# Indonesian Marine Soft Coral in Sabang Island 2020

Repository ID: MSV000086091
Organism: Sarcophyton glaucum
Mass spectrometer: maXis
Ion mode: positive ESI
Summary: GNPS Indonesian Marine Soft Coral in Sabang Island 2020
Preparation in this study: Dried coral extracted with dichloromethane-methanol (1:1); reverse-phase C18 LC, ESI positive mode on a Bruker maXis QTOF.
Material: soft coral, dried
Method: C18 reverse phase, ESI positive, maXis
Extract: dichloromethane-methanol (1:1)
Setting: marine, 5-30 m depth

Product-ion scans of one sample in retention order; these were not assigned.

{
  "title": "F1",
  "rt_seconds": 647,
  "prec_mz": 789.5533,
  "mz": [165.0649,181.0639,184.0515,207.0798,224.1799,233.0663,251.0778,261.0585,279.0732,280.0783,297.0839,298.0890,299.0895,313.2612,353.1466,405.2590,551.4991,552.5012,617.4033,618.4003,664.5916,677.4174,729.5295,785.5918,785.6408,786.5923,787.6164,789.5537],
  "intensity": [3,2,6,2,3,7,4,3,41,6,26,4,2,9,3,3,3,2,4,2,3,6,8,2,2,7,11,100]
}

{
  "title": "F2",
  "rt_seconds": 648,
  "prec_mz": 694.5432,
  "mz": [107.0537,109.0726,128.1149,152.0429,159.0949,226.1636,228.1775,268.2078,315.1839,353.1615,374.2934,375.2941,384.3563,436.3044,438.2950,439.2987,440.3008,494.4868,500.4009,502.4070,559.5077,614.5462,630.4351,630.5430,631.5439,691.5336,692.5320,694.5440],
  "intensity": [2,3,3,3,2,2,4,3,2,2,12,3,2,2,42,9,2,3,3,2,3,4,2,21,11,11,8,100]
}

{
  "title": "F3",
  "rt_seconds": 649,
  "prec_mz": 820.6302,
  "mz": [184.0514,539.2543,753.5576,754.5499,817.6432,818.5969,818.6423,820.6313],
  "intensity": [1,1,3,1,1,1,1,100]
}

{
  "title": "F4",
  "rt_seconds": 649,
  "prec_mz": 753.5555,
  "mz": [91.0221,93.0355,95.0525,109.0692,121.0724,133.0747,135.0880,171.0928,175.0896,201.1439,203.1591,269.2126,294.3036,307.2870,361.2650,362.2649,389.2930,392.2851,393.2890,469.2732,497.3040,498.3092,611.5405,685.5362,750.5554,751.5090,751.5872,753.5529],
  "intensity": [2,2,3,4,2,2,2,3,3,2,5,2,3,4,33,13,2,17,3,3,17,6,5,3,3,4,5,100]
}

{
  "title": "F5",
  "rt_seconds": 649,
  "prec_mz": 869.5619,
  "mz": [104.0765,473.2628,515.2374,533.2498,534.2543,591.2597,592.2625,593.2733,594.2806,595.2800,685.6059,763.5188,811.5740,848.6602,866.6605,866.7072,867.3520,867.6102,867.6768,869.5624],
  "intensity": [2,1,1,7,3,58,30,19,9,1,1,1,1,2,3,3,1,2,5,100]
}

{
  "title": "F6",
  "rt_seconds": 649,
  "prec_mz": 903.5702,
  "mz": [503.2368,531.2397,537.2407,538.2524,564.2696,565.2468,566.2430,591.2590,592.2604,607.2551,608.2595,609.2423,610.2408,622.2763,623.2865,624.2762,625.2685,626.2671,627.2523,628.2433,631.2573,869.5627,885.5549,886.5619,887.5568,901.5956,901.6735,903.5695],
  "intensity": [11,13,11,21,10,19,10,100,34,29,16,25,13,14,32,11,63,30,25,9,11,15,21,14,9,24,16,76]
}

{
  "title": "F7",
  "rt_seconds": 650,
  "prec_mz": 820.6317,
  "mz": [184.0559,224.1812,313.2585,339.2835,390.3230,496.3173,577.5222,578.5168,640.5604,753.5526,755.5425,817.6003,817.6817,818.5214,818.5724,818.6071,820.6310],
  "intensity": [1,1,1,1,1,1,1,1,1,2,1,2,1,1,1,1,100]
}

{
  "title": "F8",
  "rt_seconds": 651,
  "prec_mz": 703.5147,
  "mz": [83.0513,95.0528,97.0686,109.0685,147.0925,190.0998,203.1606,245.1039,286.1336,311.2617,322.1531,350.1471,367.1278,434.2833,444.2947,462.2753,479.2627,480.2601,495.2646,591.3862,592.3900,593.3960,607.3895,647.4614,700.5305,700.5704,701.5626,703.5140],
  "intensity": [1,1,1,1,1,1,1,1,1,1,2,1,1,1,1,1,2,1,1,15,5,2,1,1,1,2,3,100]
}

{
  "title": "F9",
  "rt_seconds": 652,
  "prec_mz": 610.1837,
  "mz": [73.0098,147.0405,149.0202,167.0320,221.0666,222.0687,225.0259,239.0785,240.0803,266.9851,267.9832,281.0384,282.0382,284.9965,285.9968,286.9945,299.0497,300.0514,301.0478,344.9673,355.0606,356.0619,357.0591,400.9781,402.9743,415.0290,418.9896,419.9895],
  "intensity": [10,8,15,17,24,5,7,39,10,16,5,15,4,35,8,4,34,10,6,7,100,36,21,8,4,9,13,6]
}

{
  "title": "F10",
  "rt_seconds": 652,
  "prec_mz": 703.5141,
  "mz": [95.0539,97.0694,145.0786,147.0928,149.1056,228.1777,255.1971,268.2086,286.1281,297.2434,304.1473,311.2643,322.1526,350.1505,434.2859,444.2909,462.2805,479.2573,480.2624,591.3853,592.3917,593.3969,647.4472,656.5851,700.5657,701.4714,701.5565,703.5140],
  "intensity": [1,1,1,1,1,1,1,1,1,1,1,1,2,2,1,1,1,3,1,15,7,2,1,1,1,1,3,100]
}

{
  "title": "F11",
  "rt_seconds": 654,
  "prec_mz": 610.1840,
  "mz": [73.0097,147.0392,149.0201,167.0306,221.0675,239.0787,240.0809,251.1086,266.9859,281.0348,284.9947,285.9962,299.0502,301.0458,344.9706,355.0615,356.0607,357.0625,373.0677,400.9765,402.9748,415.0298,418.9879,419.9916,607.4678,608.4926,608.5551,608.6739],
  "intensity": [8,13,11,8,23,43,10,6,17,13,23,9,34,10,7,100,23,13,7,11,8,7,17,7,13,9,10,22]
}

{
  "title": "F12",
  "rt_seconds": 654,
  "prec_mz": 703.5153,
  "mz": [83.0514,97.0707,109.0739,135.0874,147.0917,161.1097,186.1274,201.1438,210.1644,228.1809,311.2617,319.1814,352.2521,367.1344,409.3736,416.2539,417.2507,434.2814,461.2493,479.2585,551.3306,591.3881,592.3881,639.5062,700.5732,701.4690,701.5629,703.5145],
  "intensity": [1,1,1,1,2,1,1,1,1,1,2,1,1,1,2,4,1,1,1,4,1,17,6,2,2,2,8,100]
}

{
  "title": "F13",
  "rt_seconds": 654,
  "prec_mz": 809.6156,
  "mz": [136.0976,165.0672,210.1683,224.1804,262.1717,287.1538,323.1770,369.3367,375.2436,383.3569,405.2551,425.1918,493.2328,527.3539,528.3472,555.2233,583.2443,670.5529,769.5883,805.6651,806.5751,806.6478,806.7090,807.5037,807.5707,807.6226,807.6845,809.6148],
  "intensity": [1,1,1,1,1,1,1,1,1,1,1,1,1,2,1,1,1,1,1,1,2,1,2,1,1,3,1,100]
}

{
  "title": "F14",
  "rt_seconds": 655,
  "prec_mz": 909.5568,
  "mz": [226.9312,511.2458,514.2532,537.2271,538.2189,555.2366,556.2314,557.2418,572.2281,581.2147,582.2198,587.2610,588.2674,589.2742,591.2501,599.2187,613.2432,614.2486,615.2430,630.2501,631.2549,632.2555,633.2610,634.2571,907.5866,907.6953,907.7836,909.5585],
  "intensity": [1,4,2,35,8,22,8,2,2,17,4,15,10,2,1,2,15,9,2,2,96,44,10,2,2,2,1,100]
}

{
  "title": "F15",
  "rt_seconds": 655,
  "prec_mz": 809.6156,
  "mz": [105.0393,128.1175,184.0541,203.1600,216.9027,224.1799,255.1066,305.1194,369.3442,383.3897,405.2304,409.2139,491.3126,527.3467,555.2257,583.2567,610.5602,626.5658,675.6061,738.5655,806.6226,806.6990,807.3829,807.4642,807.5998,807.7062,808.0782,809.6165],
  "intensity": [1,1,1,2,1,1,1,1,1,1,1,1,1,1,2,2,1,1,1,1,4,4,2,2,3,4,1,100]
}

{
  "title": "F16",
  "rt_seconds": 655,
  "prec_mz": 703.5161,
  "mz": [147.0919,161.1095,173.1117,201.1431,210.1760,228.1781,255.1958,267.1115,311.2631,329.1464,352.2491,359.2962,409.3783,416.2540,417.2572,418.2601,444.2988,479.2568,495.2599,572.5165,591.3843,592.4005,593.3939,645.5009,700.5613,701.4204,701.5659,703.5151],
  "intensity": [7,5,4,4,4,6,5,5,5,4,6,4,7,62,23,4,4,5,5,5,16,5,4,4,6,5,37,100]
}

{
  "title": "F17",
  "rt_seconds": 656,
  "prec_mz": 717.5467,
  "mz": [131.0606,145.0736,147.0900,149.1043,150.1135,184.0526,189.1425,195.0773,196.0730,224.1851,226.1627,237.0686,307.1771,349.1894,350.1918,351.1944,369.3430,384.3580,416.3071,462.3058,463.3164,642.5868,655.5976,714.0193,714.5361,715.0305,715.5736,717.5475],
  "intensity": [2,2,3,2,2,2,2,2,6,5,2,2,2,85,15,3,7,2,2,2,2,2,2,3,7,2,12,100]
}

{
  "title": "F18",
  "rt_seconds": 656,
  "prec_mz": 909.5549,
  "mz": [497.2380,511.2401,512.2510,537.2238,538.2308,539.2377,555.2326,556.2388,558.2274,569.2515,571.2299,581.2172,582.2203,587.2626,588.2690,589.2728,591.2642,599.2547,600.2310,613.2413,614.2430,615.2495,631.2534,632.2573,633.2642,905.6898,907.6362,909.5573],
  "intensity": [1,4,2,29,10,2,21,8,2,2,3,15,6,20,7,2,1,2,2,19,8,2,100,43,9,2,2,72]
}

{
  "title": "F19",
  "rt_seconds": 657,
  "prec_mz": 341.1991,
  "mz": [149.1069,168.9857,177.0654,197.0634,209.0585,297.1645,298.2646,339.1819,341.1986],
  "intensity": [4,3,3,6,8,4,4,14,100]
}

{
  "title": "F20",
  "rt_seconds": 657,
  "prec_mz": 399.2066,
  "mz": [151.0144,181.0656,183.0452,197.0558,205.0672,207.0818,209.0555,223.0760,237.0976,251.1084,253.1265,339.1948,341.2014,397.2028,399.2065],
  "intensity": [3,4,2,3,3,2,3,3,3,2,3,6,2,3,100]
}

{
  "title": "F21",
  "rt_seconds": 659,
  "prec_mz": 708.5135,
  "mz": [262.1665,295.1471,331.1847,383.1366,439.1982,440.2014,495.2619,496.2665,497.2712,551.3275,552.3284,553.3342,607.3904,608.3936,609.3948,610.4055,639.5037,640.5073,663.4551,664.4559,665.4610,705.4802,705.5293,706.5472],
  "intensity": [2,1,1,2,13,2,75,29,3,98,34,7,100,38,8,1,2,1,58,33,6,1,3,2]
}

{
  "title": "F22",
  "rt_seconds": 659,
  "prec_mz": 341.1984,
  "mz": [131.0555,179.0428,195.0820,205.0608,209.0582,211.1300,223.0743,235.1117,282.0805,339.1846,341.1987],
  "intensity": [3,6,5,4,5,4,4,4,3,16,100]
}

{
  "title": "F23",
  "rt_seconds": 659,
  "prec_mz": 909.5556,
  "mz": [124.0583,247.1490,251.1132,309.1612,417.1942,511.2451,537.2213,538.2314,555.2332,556.2403,581.2167,587.2621,588.2634,599.2330,613.2400,614.2592,629.2227,630.2342,631.2551,632.2557,633.2666,634.2624,905.6354,905.7026,906.6327,907.7151,907.7768,909.5564],
  "intensity": [6,7,3,3,3,7,33,15,26,13,17,13,7,4,24,6,5,4,86,39,7,3,3,3,4,4,5,100]
}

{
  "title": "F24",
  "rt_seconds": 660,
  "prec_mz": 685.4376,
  "mz": [685.4370],
  "intensity": [100]
}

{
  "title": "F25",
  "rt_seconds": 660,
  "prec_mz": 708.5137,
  "mz": [383.1330,439.1980,440.2000,495.2630,496.2661,497.2679,551.3270,552.3307,553.3344,554.3367,607.3909,608.3933,609.3991,610.3994,663.4547,664.4581,665.4620,666.4676,708.5156],
  "intensity": [2,14,3,76,27,4,100,38,7,1,95,37,8,2,73,35,9,1,4]
}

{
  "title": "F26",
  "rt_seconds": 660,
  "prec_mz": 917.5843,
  "mz": [503.2376,521.2532,522.2549,552.2729,553.2720,565.2427,566.2479,579.2597,580.2635,581.2674,593.2371,606.2474,607.2538,608.2590,609.2678,638.2728,639.2833,640.2867,641.2865,643.2789,799.5536,800.5585,858.5724,859.5620,885.5591,886.5552,887.5656,917.5859],
  "intensity": [8,6,4,11,5,12,7,36,21,7,4,12,34,9,4,6,64,31,7,7,8,4,5,5,34,21,6,100]
}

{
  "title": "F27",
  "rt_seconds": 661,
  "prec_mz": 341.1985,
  "mz": [137.0698,195.0778,197.0572,209.0577,339.1791,341.1979],
  "intensity": [6,4,5,9,10,100]
}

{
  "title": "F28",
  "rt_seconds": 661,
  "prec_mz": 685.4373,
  "mz": [685.4373],
  "intensity": [100]
}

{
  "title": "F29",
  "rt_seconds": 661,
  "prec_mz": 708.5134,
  "mz": [383.1330,439.1985,440.2019,495.2627,496.2671,497.2691,551.3271,552.3295,553.3336,607.3908,608.3947,609.3979,610.3992,663.4550,664.4581,665.4617,708.5135],
  "intensity": [2,13,3,82,27,4,100,39,8,96,40,8,1,75,36,8,2]
}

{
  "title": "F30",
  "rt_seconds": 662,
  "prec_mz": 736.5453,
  "mz": [74.0604,95.0562,163.9865,173.1065,275.1833,321.1588,331.1749,349.2670,361.2649,369.3459,370.3419,480.3063,481.3161,495.2652,551.3241,607.3864,608.3920,663.4558,664.4540,669.5410,670.5485,671.5438,673.5505,733.5472,733.6104,733.8221,734.5880,736.5496],
  "intensity": [100,4,4,6,4,4,10,9,8,7,4,7,4,6,11,6,4,12,9,46,29,10,5,8,5,5,10,31]
}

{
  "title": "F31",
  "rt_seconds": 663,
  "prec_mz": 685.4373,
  "mz": [685.4370],
  "intensity": [100]
}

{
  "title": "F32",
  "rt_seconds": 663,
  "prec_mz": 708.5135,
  "mz": [383.1334,439.1978,440.2032,495.2630,496.2652,497.2671,551.3260,552.3313,553.3305,607.3905,608.3941,609.3999,610.3972,663.4554,664.4579,665.4637,666.4622,708.5143],
  "intensity": [2,16,4,84,29,4,100,38,6,96,45,10,2,74,36,9,1,3]
}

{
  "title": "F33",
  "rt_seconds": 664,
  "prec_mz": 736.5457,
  "mz": [74.0602,76.0408,91.0208,147.0964,182.0635,314.2513,331.1772,335.1305,347.2484,369.1634,369.3393,385.3831,409.1784,480.3098,481.3109,495.2650,600.5289,607.3947,669.5452,670.5453,671.5555,672.5493,732.5718,733.5284,733.5822,734.5645,734.6462,736.5551],
  "intensity": [42,8,7,8,7,7,11,7,8,6,13,7,7,7,7,7,14,7,100,43,16,8,8,16,14,19,8,31]
}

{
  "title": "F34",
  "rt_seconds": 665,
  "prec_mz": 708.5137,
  "mz": [191.0488,223.0739,262.1666,292.2239,311.1359,331.1773,339.1882,439.1958,440.1982,495.2617,496.2660,497.2673,551.3271,552.3311,553.3347,607.3900,608.3940,609.3979,639.4983,663.4564,664.4581,665.4609,705.3820,705.4490,705.5675,706.0066,706.4766,706.5549],
  "intensity": [2,1,2,1,2,2,1,18,4,100,27,4,100,42,10,92,40,8,4,84,32,10,1,2,3,2,2,3]
}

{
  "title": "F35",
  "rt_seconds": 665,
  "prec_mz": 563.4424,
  "mz": [95.0162,121.0724,123.0164,133.0769,145.0752,149.0705,161.0722,161.1080,163.0886,223.0800,237.0929,249.0932,251.1113,267.2545,276.2526,285.2064,307.1910,308.1975,309.2047,310.2105,310.2968,325.2008,505.2992,559.5161,560.5196,561.4251,561.5198,563.4418],
  "intensity": [3,1,1,1,1,3,1,1,1,1,1,1,1,1,1,1,14,3,2,1,1,1,1,1,22,2,7,100]
}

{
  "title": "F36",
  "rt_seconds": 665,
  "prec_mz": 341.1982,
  "mz": [95.0173,145.0761,183.0423,197.0571,209.0628,297.3199,339.1786,341.1967],
  "intensity": [6,5,4,4,8,5,25,100]
}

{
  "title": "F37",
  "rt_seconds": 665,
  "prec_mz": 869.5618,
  "mz": [158.9410,532.2508,591.2607,592.2657,593.2647,798.5400,866.6828,867.4692,867.6594,869.5614],
  "intensity": [1,1,25,9,4,1,1,2,100,42]
}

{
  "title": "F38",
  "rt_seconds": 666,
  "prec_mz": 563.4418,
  "mz": [95.0161,95.0514,109.0350,119.0519,121.0711,123.0882,131.0583,135.0531,135.0896,145.0757,147.0914,149.0705,159.0900,161.0733,171.0922,173.1106,187.1244,197.1069,225.1492,285.2059,307.1904,308.1937,559.5176,560.3752,560.5192,561.3928,561.5205,563.4419],
  "intensity": [4,1,1,1,1,1,2,1,1,1,1,2,1,1,1,1,1,1,1,1,18,4,3,1,52,1,14,100]
}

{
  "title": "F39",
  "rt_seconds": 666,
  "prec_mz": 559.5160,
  "mz": [95.0157,149.0676,285.2055,307.1904,559.5148],
  "intensity": [1,1,1,4,100]
}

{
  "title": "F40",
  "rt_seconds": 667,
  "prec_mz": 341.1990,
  "mz": [153.0253,201.1042,209.0592,225.0562,339.1255,339.1805,341.1989],
  "intensity": [4,4,12,4,10,20,100]
}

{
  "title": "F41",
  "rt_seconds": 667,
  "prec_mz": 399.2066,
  "mz": [153.0278,207.0773,339.1760,341.1925,397.2031,399.2072],
  "intensity": [2,2,5,2,4,100]
}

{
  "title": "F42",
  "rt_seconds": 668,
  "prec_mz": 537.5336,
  "mz": [123.0126,281.2817,282.2660,283.2688,284.2699,293.1278,299.2928,300.2958,310.3038,535.2834,537.5318],
  "intensity": [1,17,100,16,2,1,19,5,1,2,3]
}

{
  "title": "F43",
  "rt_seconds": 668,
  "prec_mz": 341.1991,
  "mz": [101.0381,111.0725,161.0347,186.2033,339.1307,339.1805,341.2009],
  "intensity": [4,5,4,5,8,11,100]
}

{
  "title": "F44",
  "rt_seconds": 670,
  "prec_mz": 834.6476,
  "mz": [834.4808,834.6477],
  "intensity": [1,100]
}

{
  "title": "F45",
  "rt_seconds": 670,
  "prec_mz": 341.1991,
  "mz": [95.0546,123.0129,123.0875,183.0404,209.0579,223.0759,235.1159,281.1211,339.1819,341.1972],
  "intensity": [12,9,6,9,14,7,5,7,17,100]
}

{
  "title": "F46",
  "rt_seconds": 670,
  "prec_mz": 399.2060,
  "mz": [102.9828,127.0499,160.0955,163.0513,181.0598,205.0579,267.1079,311.1696,311.2755,339.1878,355.2029,397.2153,399.2067],
  "intensity": [5,3,3,5,4,2,2,3,3,4,2,9,100]
}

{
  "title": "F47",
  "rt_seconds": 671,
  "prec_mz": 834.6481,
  "mz": [834.6472],
  "intensity": [100]
}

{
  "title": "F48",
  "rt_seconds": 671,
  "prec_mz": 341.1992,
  "mz": [131.0627,165.0276,209.0610,237.0936,283.1986,339.1824,341.1990],
  "intensity": [5,4,4,4,6,15,100]
}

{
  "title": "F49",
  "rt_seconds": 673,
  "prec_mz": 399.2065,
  "mz": [123.0129,181.0616,197.0547,343.2124,371.2154,397.1881,397.2893,399.2066],
  "intensity": [3,3,2,3,2,4,3,100]
}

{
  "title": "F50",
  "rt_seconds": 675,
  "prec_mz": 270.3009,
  "mz": [83.0519,100.0459,186.2012,187.2037,226.1215,226.2359,254.2342,268.1309,270.3002],
  "intensity": [2,2,42,2,3,9,3,2,100]
}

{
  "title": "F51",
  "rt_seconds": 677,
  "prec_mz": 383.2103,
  "mz": [83.0527,95.0508,119.0559,123.0142,124.0181,131.0591,133.0710,145.0734,169.0216,177.0641,181.0631,183.0397,192.1203,195.0771,209.0558,249.0919,281.1558,295.1005,295.1413,323.0870,323.1308,323.1877,325.2020,340.1807,341.1968,381.1400,381.1853,383.2103],
  "intensity": [5,7,8,12,6,5,6,7,9,6,6,5,6,5,9,5,5,6,8,5,8,18,8,5,8,6,24,100]
}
